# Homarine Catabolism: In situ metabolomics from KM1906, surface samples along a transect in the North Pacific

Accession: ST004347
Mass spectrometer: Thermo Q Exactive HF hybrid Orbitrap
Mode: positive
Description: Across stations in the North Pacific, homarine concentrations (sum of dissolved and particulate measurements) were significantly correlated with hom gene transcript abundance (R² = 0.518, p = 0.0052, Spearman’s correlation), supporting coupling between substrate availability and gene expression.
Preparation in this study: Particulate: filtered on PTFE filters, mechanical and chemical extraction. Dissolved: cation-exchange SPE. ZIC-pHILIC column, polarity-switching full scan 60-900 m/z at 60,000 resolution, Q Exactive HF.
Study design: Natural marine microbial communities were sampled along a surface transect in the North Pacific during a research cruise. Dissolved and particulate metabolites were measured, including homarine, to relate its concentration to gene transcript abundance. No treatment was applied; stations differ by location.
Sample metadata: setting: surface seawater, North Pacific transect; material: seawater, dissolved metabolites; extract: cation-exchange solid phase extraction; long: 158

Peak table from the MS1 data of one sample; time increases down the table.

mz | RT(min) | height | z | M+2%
213.093 | 7.62 | 1.7e4 | - | -
153.091 | 7.62 | 1.5e4 | - | -
239.128 | 7.62 | 1.5e4 | - | -
354.099 | 7.64 | 3.0e4 | - | -
73.085 | 7.64 | 2.6e4 | - | -
269.958 | 7.64 | 2.4e4 | - | -
148.039 | 7.64 | 2.0e4 | - | -
354.994 | 7.64 | 1.8e4 | - | -
114.067 | 7.64 | 1.6e4 | - | -
228.123 | 7.64 | 1.5e4 | - | -
128.071 | 7.65 | 4.9e4 | - | -
332.186 | 7.65 | 2.7e4 | - | -
182.081 | 7.65 | 2.1e4 | - | -
425.267 | 7.65 | 1.9e4 | - | -
171.186 | 7.65 | 1.8e4 | - | -
170.129 | 7.65 | 1.7e4 | - | -
153.077 | 7.67 | 2.0e4 | - | -
258.963 | 7.67 | 1.8e4 | - | -
438.379 | 7.67 | 1.7e4 | - | -
211.108 | 7.68 | 2.9e4 | - | -
240.952 | 7.68 | 2.8e4 | - | -
109.076 | 7.68 | 2.0e4 | - | -
170.154 | 7.68 | 2.0e4 | - | -
242.046 | 7.68 | 2.0e4 | - | -
244.264 | 7.68 | 1.9e4 | - | -
151.097 | 7.68 | 1.8e4 | - | -
93.138 | 7.70 | 4.2e4 | - | -
142.061 | 7.70 | 2.2e4 | - | -
157.061 | 7.70 | 2.0e4 | - | -
402.885 | 7.70 | 1.7e4 | - | -
162.929 | 7.70 | 1.7e4 | - | -
155.118 | 7.70 | 1.6e4 | - | -
202.144 | 7.70 | 1.6e4 | - | -
330.264 | 7.70 | 1.5e4 | - | -
191.139 | 7.71 | 2.3e4 | - | -
243.207 | 7.71 | 2.0e4 | - | -
145.170 | 7.73 | 1.8e4 | - | -
155.107 | 7.73 | 1.5e4 | - | -
147.113 | 7.73 | 1.5e4 | - | -
273.254 | 7.74 | 2.1e4 | - | -
227.201 | 7.74 | 1.7e4 | - | -
210.930 | 7.74 | 1.5e4 | - | -
166.050 | 7.76 | 4.0e4 | - | -
89.060 | 7.76 | 2.0e4 | - | -
246.134 | 7.76 | 1.6e4 | - | -
87.064 | 7.76 | 1.5e4 | - | -
107.086 | 7.76 | 1.4e4 | - | -
100.051 | 7.77 | 2.3e4 | - | -
188.128 | 7.77 | 2.2e4 | - | -
195.122 | 7.77 | 2.1e4 | - | -
212.165 | 7.77 | 1.6e4 | - | -
158.137 | 7.77 | 1.6e4 | - | -
77.039 | 7.81 | 2.8e4 | - | -
416.847 | 7.81 | 1.9e4 | - | -
145.986 | 7.81 | 1.7e4 | - | -
137.130 | 7.82 | 2.5e4 | - | -
117.111 | 7.82 | 1.7e4 | - | -
343.154 | 7.82 | 1.7e4 | - | -
170.129 | 7.82 | 1.5e4 | - | -
111.044 | 7.84 | 4.5e4 | - | -
138.137 | 7.87 | 4.5e4 | - | -
101.079 | 7.87 | 2.0e4 | - | -
164.981 | 7.87 | 1.5e4 | - | -
128.071 | 7.88 | 7.5e4 | - | -
146.081 | 7.88 | 7.5e4 | - | -
295.058 | 7.88 | 2.0e4 | - | -
229.118 | 7.88 | 2.0e4 | - | -
680.481 | 7.88 | 1.7e4 | - | -
208.181 | 7.88 | 1.7e4 | - | -
126.075 | 7.88 | 1.5e4 | - | -
141.034 | 7.90 | 2.8e4 | - | -
231.134 | 7.90 | 2.4e4 | - | -
274.910 | 7.93 | 1.5e4 | - | -
356.280 | 7.95 | 1.5e4 | - | -
112.040 | 7.98 | 2.0e4 | - | -
127.050 | 7.99 | 6.8e4 | - | -
135.055 | 7.99 | 2.8e4 | - | -
343.154 | 7.99 | 1.9e4 | - | -
115.046 | 8.01 | 2.8e4 | - | -
282.134 | 8.01 | 2.3e4 | - | -
109.040 | 8.01 | 2.1e4 | - | -
556.843 | 8.01 | 1.6e4 | - | -
416.373 | 8.01 | 1.5e4 | - | -
158.137 | 8.01 | 1.5e4 | - | -
198.149 | 8.03 | 2.3e4 | - | -
360.181 | 8.03 | 2.0e4 | - | -
181.122 | 8.03 | 2.0e4 | - | -
170.118 | 8.03 | 1.6e4 | - | -
88.113 | 8.04 | 5.9e4 | - | -
252.080 | 8.04 | 2.5e4 | - | -
162.111 | 8.04 | 2.0e4 | - | -
230.098 | 8.04 | 1.7e4 | - | -
126.075 | 8.04 | 1.6e4 | - | -
216.066 | 8.06 | 3.6e4 | - | -
209.119 | 8.06 | 1.7e4 | - | -
124.039 | 8.07 | 1.5e4 | - | -
319.055 | 8.10 | 2.0e4 | - | -
155.107 | 8.10 | 1.7e4 | - | -
164.982 | 8.10 | 1.6e4 | - | -
316.188 | 8.12 | 2.6e4 | - | -
